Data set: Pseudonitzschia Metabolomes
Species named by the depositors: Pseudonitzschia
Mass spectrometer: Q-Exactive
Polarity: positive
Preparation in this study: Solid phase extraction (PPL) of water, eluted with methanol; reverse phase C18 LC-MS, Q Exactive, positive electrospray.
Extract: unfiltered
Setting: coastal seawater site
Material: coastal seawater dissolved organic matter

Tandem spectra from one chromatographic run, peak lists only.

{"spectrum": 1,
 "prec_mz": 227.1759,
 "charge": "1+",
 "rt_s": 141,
 "peak_mz": [79.0545, 96.0809, 97.0649, 100.1123, 113.1075, 114.0916, 115.0755, 209.1653, 227.1760],
 "rel": [2, 20, 1, 2, 4, 14, 1, 24, 100]}

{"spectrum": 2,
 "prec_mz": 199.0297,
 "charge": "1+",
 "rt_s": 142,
 "peak_mz": [78.9973, 97.0077, 106.9920, 114.0914, 125.0026, 158.0031, 176.0136],
 "rel": [4, 19, 41, 5, 100, 45, 29]}

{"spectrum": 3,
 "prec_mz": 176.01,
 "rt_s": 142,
 "peak_mz": [78.9972, 97.0077, 106.9920, 125.0025, 148.0186, 158.0030, 176.0135],
 "rel": [5, 26, 41, 100, 4, 23, 14]}

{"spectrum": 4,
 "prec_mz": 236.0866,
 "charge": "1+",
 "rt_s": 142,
 "peak_mz": [166.9716, 183.0600, 192.0031, 194.9665, 195.0597, 199.0549, 201.0705, 212.9775, 213.0706, 218.1184],
 "rel": [5, 7, 7, 100, 5, 11, 8, 5, 84, 6]}

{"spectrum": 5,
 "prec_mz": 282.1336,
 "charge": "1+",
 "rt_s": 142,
 "peak_mz": [149.0964, 151.0757, 178.0866, 191.1067, 194.1182, 224.0923, 236.1285, 240.1228, 264.1211, 282.1342],
 "rel": [9, 10, 15, 6, 10, 14, 29, 5, 5, 100]}

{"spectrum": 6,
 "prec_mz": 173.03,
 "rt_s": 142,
 "peak_mz": [97.0078, 99.0034, 122.0194, 132.0038, 150.0144],
 "rel": [3, 11, 63, 20, 100]}

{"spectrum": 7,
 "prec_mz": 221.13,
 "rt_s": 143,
 "peak_mz": [146.0842, 163.0871, 164.0950, 174.9853, 175.0877, 175.1234, 188.0946, 198.0011, 203.1183, 221.1290],
 "rel": [5, 2, 2, 17, 3, 17, 2, 7, 39, 100]}

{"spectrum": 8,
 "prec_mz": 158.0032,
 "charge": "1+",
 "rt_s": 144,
 "peak_mz": [78.9972, 97.0076, 106.9919, 125.0024],
 "rel": [15, 46, 60, 100]}

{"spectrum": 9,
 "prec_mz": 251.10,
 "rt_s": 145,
 "peak_mz": [88.0395, 146.0603, 178.9715, 194.9664, 222.9615, 240.9720],
 "rel": [6, 30, 28, 5, 100, 23]}

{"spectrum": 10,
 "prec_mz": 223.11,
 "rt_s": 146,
 "peak_mz": [120.0809, 150.9764, 166.0865, 166.9714, 177.1024, 178.9714, 194.9664, 196.9820],
 "rel": [42, 3, 23, 7, 8, 100, 17, 4]}

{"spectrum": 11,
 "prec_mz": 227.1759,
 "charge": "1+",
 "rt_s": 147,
 "peak_mz": [79.0546, 96.0809, 97.0649, 100.1122, 113.1074, 114.0915, 115.0755, 209.1652, 227.1759],
 "rel": [2, 19, 1, 2, 4, 13, 1, 23, 100]}

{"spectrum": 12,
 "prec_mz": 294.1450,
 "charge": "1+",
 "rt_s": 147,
 "peak_mz": [83.0607, 84.0447, 86.0967, 101.0712, 120.0810, 166.0867, 230.1299, 231.1133, 276.1345, 277.1184],
 "rel": [54, 38, 9, 9, 89, 69, 14, 52, 100, 37]}

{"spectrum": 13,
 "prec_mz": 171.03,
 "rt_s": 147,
 "peak_mz": [78.9973, 97.0078, 102.0131, 120.0238, 126.0915, 130.0081, 148.0187],
 "rel": [9, 74, 3, 44, 3, 56, 100]}

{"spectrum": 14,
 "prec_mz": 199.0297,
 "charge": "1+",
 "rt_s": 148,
 "peak_mz": [78.9973, 97.0077, 106.9921, 125.0026, 158.0031, 176.0136],
 "rel": [4, 18, 41, 100, 44, 28]}

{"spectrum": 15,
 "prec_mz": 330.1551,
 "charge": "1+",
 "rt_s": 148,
 "peak_mz": [86.0967, 200.0919, 202.1235, 220.1337, 248.1285, 266.1390, 276.1233, 294.1337, 312.1441, 330.1521],
 "rel": [17, 19, 28, 22, 73, 76, 22, 54, 100, 40]}

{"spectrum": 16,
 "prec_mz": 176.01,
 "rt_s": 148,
 "peak_mz": [78.9972, 97.0077, 106.9920, 125.0026, 148.0186, 158.0030, 176.0135],
 "rel": [5, 26, 41, 100, 4, 23, 14]}

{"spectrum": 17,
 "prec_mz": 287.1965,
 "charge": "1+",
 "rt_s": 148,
 "peak_mz": [81.0702, 85.0651, 98.0602, 109.0650, 126.0916, 127.0756, 143.1182, 144.1022, 161.1289, 287.1976],
 "rel": [15, 19, 9, 14, 100, 23, 14, 11, 8, 75]}

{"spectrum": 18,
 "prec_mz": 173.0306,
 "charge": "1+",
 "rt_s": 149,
 "peak_mz": [97.0078, 99.0034, 122.0194, 132.0038, 150.0145],
 "rel": [3, 11, 65, 19, 100]}

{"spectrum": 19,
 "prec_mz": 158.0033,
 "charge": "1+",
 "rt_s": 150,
 "peak_mz": [78.9972, 97.0076, 106.9919, 125.0025],
 "rel": [14, 47, 60, 100]}

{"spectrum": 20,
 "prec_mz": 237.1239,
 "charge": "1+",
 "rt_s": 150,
 "peak_mz": [120.0810, 166.0867, 191.1187, 194.9664, 195.9699, 219.1140, 237.1238],
 "rel": [87, 100, 8, 5, 3, 9, 25]}

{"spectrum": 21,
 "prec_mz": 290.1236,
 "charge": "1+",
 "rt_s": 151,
 "peak_mz": [84.0447, 96.0446, 98.0602, 126.0552, 138.0552, 144.0658, 168.0659, 186.0764, 267.0811],
 "rel": [5, 5, 6, 16, 100, 19, 17, 11, 4]}

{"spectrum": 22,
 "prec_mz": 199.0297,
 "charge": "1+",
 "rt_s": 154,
 "peak_mz": [78.9972, 97.0077, 106.9920, 125.0026, 158.0031, 176.0136],
 "rel": [4, 18, 41, 100, 45, 29]}

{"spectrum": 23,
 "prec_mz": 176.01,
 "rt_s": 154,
 "peak_mz": [78.9972, 97.0077, 106.9920, 125.0025, 148.0186, 158.0030, 176.0135],
 "rel": [5, 26, 41, 100, 5, 24, 14]}

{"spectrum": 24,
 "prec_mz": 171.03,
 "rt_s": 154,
 "peak_mz": [78.9973, 97.0077, 120.0237, 130.0081, 148.0186],
 "rel": [10, 76, 45, 58, 100]}

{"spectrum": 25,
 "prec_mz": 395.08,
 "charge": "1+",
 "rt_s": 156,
 "peak_mz": [150.9756, 185.0923, 186.1002, 186.1236, 200.1160, 230.0903, 244.1056, 245.1135, 363.0552, 395.0815],
 "rel": [32, 6, 8, 4, 6, 9, 5, 100, 7, 57]}

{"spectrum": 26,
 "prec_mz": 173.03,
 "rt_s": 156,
 "peak_mz": [97.0077, 99.0033, 122.0193, 132.0037, 150.0143],
 "rel": [3, 11, 65, 19, 100]}

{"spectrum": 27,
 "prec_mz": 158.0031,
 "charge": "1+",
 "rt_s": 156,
 "peak_mz": [78.9971, 97.0075, 106.9918, 125.0024],
 "rel": [14, 46, 59, 100]}

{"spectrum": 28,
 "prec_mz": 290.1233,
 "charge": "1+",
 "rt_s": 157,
 "peak_mz": [84.0446, 96.0445, 98.0602, 126.0551, 138.0551, 144.0657, 168.0658, 186.0763],
 "rel": [4, 5, 6, 16, 100, 20, 16, 11]}

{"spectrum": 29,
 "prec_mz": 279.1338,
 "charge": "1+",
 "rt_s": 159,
 "peak_mz": [84.0810, 86.0967, 163.0871, 217.1343, 233.1300, 247.1080, 261.0883, 261.1237, 262.1071, 279.1350],
 "rel": [4, 7, 22, 5, 9, 15, 4, 28, 5, 100]}

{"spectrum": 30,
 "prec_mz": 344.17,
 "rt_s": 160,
 "peak_mz": [86.0967, 202.1230, 206.1177, 212.0560, 230.1177, 262.1442, 280.1541, 308.1490, 326.1603, 344.1690],
 "rel": [42, 72, 19, 19, 19, 76, 72, 52, 100, 69]}

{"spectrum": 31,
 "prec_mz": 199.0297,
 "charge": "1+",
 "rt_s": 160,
 "peak_mz": [78.9972, 97.0077, 106.9920, 125.0026, 158.0031, 176.0135],
 "rel": [4, 18, 42, 100, 44, 28]}

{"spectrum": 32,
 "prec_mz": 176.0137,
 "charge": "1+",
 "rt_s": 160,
 "peak_mz": [78.9972, 97.0076, 106.9919, 125.0025, 148.0185, 158.0029, 176.0134],
 "rel": [5, 27, 41, 100, 5, 23, 14]}

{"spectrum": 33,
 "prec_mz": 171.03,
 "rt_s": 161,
 "peak_mz": [78.9973, 97.0077, 102.0130, 120.0237, 130.0081, 148.0187],
 "rel": [9, 76, 3, 44, 57, 100]}

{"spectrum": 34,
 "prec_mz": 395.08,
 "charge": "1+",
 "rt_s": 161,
 "peak_mz": [150.9756, 185.0928, 186.1003, 200.1160, 230.0907, 244.1063, 245.1136, 259.1288, 363.0558, 395.0815],
 "rel": [34, 6, 8, 7, 9, 5, 100, 4, 7, 61]}

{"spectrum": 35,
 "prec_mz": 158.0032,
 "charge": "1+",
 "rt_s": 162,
 "peak_mz": [78.9971, 97.0075, 106.9918, 125.0024],
 "rel": [12, 45, 57, 100]}

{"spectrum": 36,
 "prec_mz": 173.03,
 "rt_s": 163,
 "peak_mz": [97.0078, 99.0034, 122.0194, 132.0037, 150.0144],
 "rel": [3, 11, 62, 19, 100]}

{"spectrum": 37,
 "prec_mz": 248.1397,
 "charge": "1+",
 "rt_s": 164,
 "peak_mz": [86.0966, 159.0921, 160.0760, 177.1026, 186.1128, 201.1026, 219.1134, 224.9278, 230.1292, 248.1386],
 "rel": [7, 28, 100, 52, 19, 12, 13, 22, 8, 52]}

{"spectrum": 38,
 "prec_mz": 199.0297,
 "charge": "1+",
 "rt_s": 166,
 "peak_mz": [78.9972, 97.0077, 106.9920, 125.0026, 158.0030, 176.0135],
 "rel": [4, 18, 41, 100, 44, 28]}

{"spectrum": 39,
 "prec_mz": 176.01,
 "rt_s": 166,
 "peak_mz": [78.9972, 97.0076, 106.9919, 125.0025, 148.0185, 158.0029, 176.0134],
 "rel": [5, 26, 41, 100, 5, 23, 14]}

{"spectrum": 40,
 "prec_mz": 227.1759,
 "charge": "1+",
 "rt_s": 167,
 "peak_mz": [83.0857, 100.1121, 209.1650, 227.1757],
 "rel": [4, 100, 29, 36]}

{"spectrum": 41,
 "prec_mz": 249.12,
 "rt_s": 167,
 "peak_mz": [144.0808, 158.0967, 172.0759, 184.9693, 188.0939, 203.1186, 214.0867, 216.0897, 231.1132, 232.0973],
 "rel": [4, 7, 6, 5, 4, 7, 7, 8, 100, 11]}

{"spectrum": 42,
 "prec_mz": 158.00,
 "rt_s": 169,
 "peak_mz": [78.9971, 97.0076, 106.9918, 125.0024],
 "rel": [13, 46, 57, 100]}

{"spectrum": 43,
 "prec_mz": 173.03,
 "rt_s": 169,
 "peak_mz": [97.0077, 99.0034, 122.0194, 132.0037, 150.0144],
 "rel": [3, 11, 66, 20, 100]}

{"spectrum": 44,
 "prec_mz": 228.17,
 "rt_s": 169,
 "peak_mz": [83.0857, 84.0890, 100.1121, 101.1154, 210.1684],
 "rel": [4, 4, 100, 92, 58]}

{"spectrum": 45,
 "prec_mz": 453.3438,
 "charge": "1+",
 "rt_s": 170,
 "peak_mz": [100.1121, 209.1651, 227.1757],
 "rel": [41, 25, 100]}

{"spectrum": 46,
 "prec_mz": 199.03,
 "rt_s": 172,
 "peak_mz": [78.9972, 97.0077, 106.9920, 125.0026, 158.0030, 176.0135],
 "rel": [4, 19, 41, 100, 43, 27]}

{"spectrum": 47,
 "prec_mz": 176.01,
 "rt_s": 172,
 "peak_mz": [78.9972, 97.0076, 106.9920, 125.0025, 148.0185, 158.0030, 176.0135],
 "rel": [5, 27, 40, 100, 5, 22, 14]}

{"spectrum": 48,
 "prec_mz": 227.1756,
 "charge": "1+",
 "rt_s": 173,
 "peak_mz": [83.0857, 100.1121, 209.1650, 227.1757],
 "rel": [4, 100, 31, 42]}

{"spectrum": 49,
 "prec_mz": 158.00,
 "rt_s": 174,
 "peak_mz": [78.9972, 97.0076, 106.9919, 125.0024],
 "rel": [12, 43, 55, 100]}

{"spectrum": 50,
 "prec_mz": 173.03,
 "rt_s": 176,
 "peak_mz": [97.0077, 99.0034, 122.0194, 132.0037, 150.0144],
 "rel": [3, 11, 65, 20, 100]}

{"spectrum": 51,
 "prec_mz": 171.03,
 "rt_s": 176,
 "peak_mz": [78.9973, 97.0078, 102.0131, 120.0238, 130.0081, 148.0187],
 "rel": [9, 78, 3, 46, 57, 100]}

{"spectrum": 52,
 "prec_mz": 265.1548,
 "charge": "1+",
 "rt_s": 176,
 "peak_mz": [86.0967, 120.0810, 219.1506, 223.9650, 247.1081, 247.1446, 265.1549],
 "rel": [4, 100, 3, 3, 6, 7, 28]}

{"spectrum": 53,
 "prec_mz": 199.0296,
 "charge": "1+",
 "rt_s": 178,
 "peak_mz": [78.9972, 97.0077, 106.9920, 125.0026, 158.0031, 176.0135],
 "rel": [4, 19, 42, 100, 44, 29]}

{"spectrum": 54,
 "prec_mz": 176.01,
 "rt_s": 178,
 "peak_mz": [78.9972, 97.0076, 106.9919, 125.0025, 148.0185, 158.0030, 176.0134],
 "rel": [5, 26, 40, 100, 5, 23, 14]}

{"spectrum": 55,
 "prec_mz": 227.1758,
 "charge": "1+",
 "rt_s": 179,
 "peak_mz": [83.0857, 100.1121, 209.1651, 227.1758],
 "rel": [4, 100, 33, 44]}

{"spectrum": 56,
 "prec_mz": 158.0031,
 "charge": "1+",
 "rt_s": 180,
 "peak_mz": [78.9972, 97.0076, 106.9919, 125.0024],
 "rel": [13, 45, 56, 100]}

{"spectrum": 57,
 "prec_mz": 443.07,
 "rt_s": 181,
 "peak_mz": [185.0924, 186.1002, 198.1003, 198.9617, 230.0903, 244.1057, 245.1135, 259.1288, 315.1546, 443.0666],
 "rel": [49, 9, 8, 47, 9, 29, 100, 17, 7, 31]}

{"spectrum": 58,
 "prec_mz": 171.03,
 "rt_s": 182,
 "peak_mz": [78.9973, 97.0077, 102.0130, 120.0237, 130.0080, 148.0186],
 "rel": [10, 78, 3, 45, 57, 100]}

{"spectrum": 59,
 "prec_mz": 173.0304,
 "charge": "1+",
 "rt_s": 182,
 "peak_mz": [97.0077, 99.0033, 122.0194, 132.0037, 150.0144],
 "rel": [3, 11, 65, 20, 100]}

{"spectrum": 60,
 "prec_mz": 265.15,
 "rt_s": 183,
 "peak_mz": [86.0980, 120.0825, 198.0346, 216.0452, 219.1500, 223.9652, 224.0142, 242.0233, 247.1445, 260.0346],
 "rel": [6, 5, 7, 6, 29, 6, 7, 7, 100, 20]}

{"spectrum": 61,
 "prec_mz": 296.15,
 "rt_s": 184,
 "peak_mz": [120.0809, 121.0844, 149.0963, 165.0912, 191.1066, 208.1336, 238.1074, 250.1439, 263.9516, 296.1495],
 "rel": [11, 9, 16, 16, 12, 14, 11, 30, 11, 100]}

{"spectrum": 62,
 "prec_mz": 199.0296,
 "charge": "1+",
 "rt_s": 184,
 "peak_mz": [78.9972, 97.0076, 106.9919, 125.0025, 158.0029, 176.0134],
 "rel": [4, 19, 41, 100, 45, 28]}

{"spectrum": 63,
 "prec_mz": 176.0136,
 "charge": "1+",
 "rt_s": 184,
 "peak_mz": [78.9972, 97.0076, 106.9919, 125.0025, 148.0185, 158.0029, 176.0134],
 "rel": [4, 26, 40, 100, 5, 23, 15]}

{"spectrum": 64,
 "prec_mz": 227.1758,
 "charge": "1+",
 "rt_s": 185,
 "peak_mz": [83.0857, 100.1121, 209.1651, 227.1758],
 "rel": [4, 100, 32, 47]}

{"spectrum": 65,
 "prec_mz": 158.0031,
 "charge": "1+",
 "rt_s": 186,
 "peak_mz": [78.9972, 97.0076, 106.9918, 125.0024],
 "rel": [14, 45, 57, 100]}

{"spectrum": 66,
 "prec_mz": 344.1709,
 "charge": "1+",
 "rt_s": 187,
 "peak_mz": [86.0966, 202.1230, 214.1070, 220.1336, 248.1282, 262.1440, 266.1386, 280.1543, 308.1481, 326.1598],
 "rel": [18, 33, 15, 12, 18, 26, 19, 52, 19, 100]}

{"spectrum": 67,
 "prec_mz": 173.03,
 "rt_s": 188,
 "peak_mz": [97.0077, 99.0033, 122.0193, 132.0036, 150.0143],
 "rel": [3, 11, 62, 20, 100]}

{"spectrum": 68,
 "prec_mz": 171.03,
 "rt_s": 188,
 "peak_mz": [78.9972, 97.0077, 102.0130, 120.0237, 130.0080, 148.0186],
 "rel": [10, 77, 3, 47, 58, 100]}

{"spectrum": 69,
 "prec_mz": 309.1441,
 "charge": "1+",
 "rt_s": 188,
 "peak_mz": [86.0966, 230.1177, 247.1445, 248.1285, 263.1379, 265.1547, 291.0966, 291.1333, 292.1175, 309.1444],
 "rel": [16, 16, 24, 11, 12, 38, 11, 42, 11, 100]}

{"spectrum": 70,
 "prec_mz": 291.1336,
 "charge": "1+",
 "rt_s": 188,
 "peak_mz": [75.0444, 84.0810, 86.0966, 224.0508, 231.1132, 245.1279, 259.1078, 273.1232, 273.1605, 291.1342],
 "rel": [9, 4, 4, 4, 100, 4, 65, 13, 4, 72]}

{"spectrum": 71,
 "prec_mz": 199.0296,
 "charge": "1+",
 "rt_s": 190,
 "peak_mz": [78.9972, 97.0076, 106.9919, 125.0025, 158.0029, 176.0134],
 "rel": [4, 19, 42, 100, 44, 28]}

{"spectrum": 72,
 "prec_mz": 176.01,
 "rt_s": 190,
 "peak_mz": [78.9972, 97.0076, 106.9919, 125.0025, 148.0185, 158.0029, 176.0134],
 "rel": [5, 26, 40, 100, 5, 23, 14]}

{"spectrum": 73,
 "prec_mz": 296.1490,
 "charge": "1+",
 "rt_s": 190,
 "peak_mz": [105.0700, 121.1013, 149.0963, 165.0912, 191.1068, 192.1020, 208.1336, 238.1076, 250.1439, 296.1494],
 "rel": [6, 15, 34, 18, 10, 11, 12, 11, 29, 100]}

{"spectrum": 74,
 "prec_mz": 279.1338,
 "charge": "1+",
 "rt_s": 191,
 "peak_mz": [86.0966, 147.0919, 247.1083, 248.0922, 261.1234, 279.1342],
 "rel": [3, 100, 7, 4, 8, 31]}

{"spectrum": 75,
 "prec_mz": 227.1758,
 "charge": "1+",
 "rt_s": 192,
 "peak_mz": [83.0858, 100.1122, 209.1652, 227.1756],
 "rel": [4, 100, 32, 46]}

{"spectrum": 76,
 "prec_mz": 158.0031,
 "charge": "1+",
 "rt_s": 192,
 "peak_mz": [78.9972, 97.0076, 106.9919, 125.0024],
 "rel": [13, 45, 56, 100]}

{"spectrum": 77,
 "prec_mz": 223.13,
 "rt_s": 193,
 "peak_mz": [163.1119, 166.9714, 178.9713, 194.9662, 196.9819, 223.1301],
 "rel": [4, 7, 100, 17, 4, 6]}

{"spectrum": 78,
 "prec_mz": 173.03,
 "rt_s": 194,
 "peak_mz": [97.0078, 99.0034, 122.0194, 132.0037, 150.0144],
 "rel": [3, 11, 66, 20, 100]}

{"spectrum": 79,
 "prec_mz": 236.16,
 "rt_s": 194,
 "peak_mz": [163.1357, 166.9714, 192.0031, 194.9664, 195.0879, 212.9798],
 "rel": [3, 5, 5, 100, 4, 6]}

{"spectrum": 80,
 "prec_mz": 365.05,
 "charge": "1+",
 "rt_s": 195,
 "peak_mz": [86.0967, 225.1237, 269.1133, 333.1449, 347.1216, 347.1629, 365.0538],
 "rel": [4, 10, 80, 3, 4, 3, 100]}

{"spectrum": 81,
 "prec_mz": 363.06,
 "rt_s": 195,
 "peak_mz": [86.0966, 225.1239, 269.1133, 292.1158, 305.1574, 345.1040, 345.1456, 363.0549],
 "rel": [3, 10, 81, 3, 3, 3, 3, 100]}

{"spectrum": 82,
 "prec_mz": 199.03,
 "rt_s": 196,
 "peak_mz": [78.9972, 97.0077, 106.9920, 125.0025, 158.0030, 176.0135],
 "rel": [4, 19, 42, 100, 45, 29]}

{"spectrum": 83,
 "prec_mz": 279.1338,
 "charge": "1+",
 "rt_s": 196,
 "peak_mz": [147.0918, 168.9512, 188.0935, 203.1182, 233.1315, 247.0715, 247.1080, 248.0916, 261.1233, 279.1335],
 "rel": [37, 8, 9, 45, 8, 35, 100, 12, 16, 60]}

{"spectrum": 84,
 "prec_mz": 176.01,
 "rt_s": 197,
 "peak_mz": [78.9972, 97.0076, 106.9919, 125.0025, 148.0185, 158.0029, 176.0134],
 "rel": [5, 25, 40, 100, 5, 23, 14]}

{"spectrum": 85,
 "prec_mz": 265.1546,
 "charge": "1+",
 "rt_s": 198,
 "peak_mz": [84.0446, 91.0543, 120.0810, 129.0658, 130.0501, 136.0759, 147.0766, 166.0866, 198.0506, 265.1559],
 "rel": [13, 10, 77, 8, 62, 11, 7, 100, 17, 47]}

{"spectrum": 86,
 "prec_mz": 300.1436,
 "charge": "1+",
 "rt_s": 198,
 "peak_mz": [109.1013, 173.0963, 190.1228, 201.0910, 208.1335, 218.1180, 236.1284, 254.1389, 264.1234, 282.1332],
 "rel": [7, 10, 16, 7, 11, 22, 100, 21, 12, 20]}

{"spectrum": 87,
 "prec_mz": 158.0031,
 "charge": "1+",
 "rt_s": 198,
 "peak_mz": [78.9972, 97.0076, 106.9918, 125.0024],
 "rel": [13, 46, 55, 100]}

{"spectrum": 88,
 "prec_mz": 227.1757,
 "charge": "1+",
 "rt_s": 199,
 "peak_mz": [83.0857, 100.1122, 162.0552, 209.1651, 227.1753],
 "rel": [4, 100, 4, 32, 46]}

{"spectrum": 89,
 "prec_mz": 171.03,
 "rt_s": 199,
 "peak_mz": [78.9973, 97.0077, 102.0130, 120.0237, 130.0080, 148.0186],
 "rel": [9, 77, 3, 45, 57, 100]}

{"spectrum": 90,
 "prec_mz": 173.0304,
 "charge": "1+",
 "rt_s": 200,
 "peak_mz": [99.0033, 122.0193, 132.0036, 150.0143],
 "rel": [11, 65, 19, 100]}

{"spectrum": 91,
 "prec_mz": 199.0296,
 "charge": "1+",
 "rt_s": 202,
 "peak_mz": [78.9972, 97.0076, 106.9920, 125.0025, 158.0030, 176.0135],
 "rel": [4, 18, 42, 100, 44, 28]}

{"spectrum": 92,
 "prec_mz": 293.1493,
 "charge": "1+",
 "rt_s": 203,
 "peak_mz": [138.0914, 229.1356, 233.1304, 247.1441, 258.1125, 261.1234, 275.1034, 275.1393, 276.1233, 293.1495],
 "rel": [7, 7, 7, 6, 14, 11, 7, 52, 13, 100]}

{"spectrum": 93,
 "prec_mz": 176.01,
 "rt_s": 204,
 "peak_mz": [78.9972, 97.0076, 106.9919, 125.0025, 148.0185, 158.0030, 176.0135],
 "rel": [5, 26, 40, 100, 5, 23, 14]}

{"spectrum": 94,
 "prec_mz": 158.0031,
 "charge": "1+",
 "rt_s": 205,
 "peak_mz": [78.9971, 97.0075, 106.9918, 125.0024],
 "rel": [13, 45, 55, 100]}

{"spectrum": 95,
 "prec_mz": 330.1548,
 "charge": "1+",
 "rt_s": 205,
 "peak_mz": [75.0444, 82.0289, 91.0544, 93.0700, 100.0394, 111.0806, 118.0500, 121.1013, 146.0450, 164.0556],
 "rel": [12, 5, 5, 59, 51, 9, 12, 42, 29, 100]}

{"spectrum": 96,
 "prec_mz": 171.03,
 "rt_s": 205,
 "peak_mz": [78.9972, 97.0077, 102.0130, 120.0236, 130.0080, 148.0186],
 "rel": [10, 77, 3, 44, 57, 100]}

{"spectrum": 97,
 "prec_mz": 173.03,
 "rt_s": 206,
 "peak_mz": [97.0077, 99.0033, 122.0193, 132.0036, 150.0143],
 "rel": [3, 11, 65, 20, 100]}

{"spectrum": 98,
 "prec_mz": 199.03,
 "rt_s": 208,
 "peak_mz": [78.9972, 97.0076, 106.9919, 125.0025, 158.0030, 176.0134],
 "rel": [4, 19, 42, 100, 46, 29]}

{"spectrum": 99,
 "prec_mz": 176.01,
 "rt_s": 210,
 "peak_mz": [78.9972, 97.0077, 106.9920, 125.0025, 148.0186, 158.0030, 176.0135],
 "rel": [5, 26, 40, 100, 5, 24, 15]}

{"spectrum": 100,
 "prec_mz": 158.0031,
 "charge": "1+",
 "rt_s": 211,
 "peak_mz": [78.9971, 97.0076, 106.9918, 125.0024],
 "rel": [13, 44, 55, 100]}
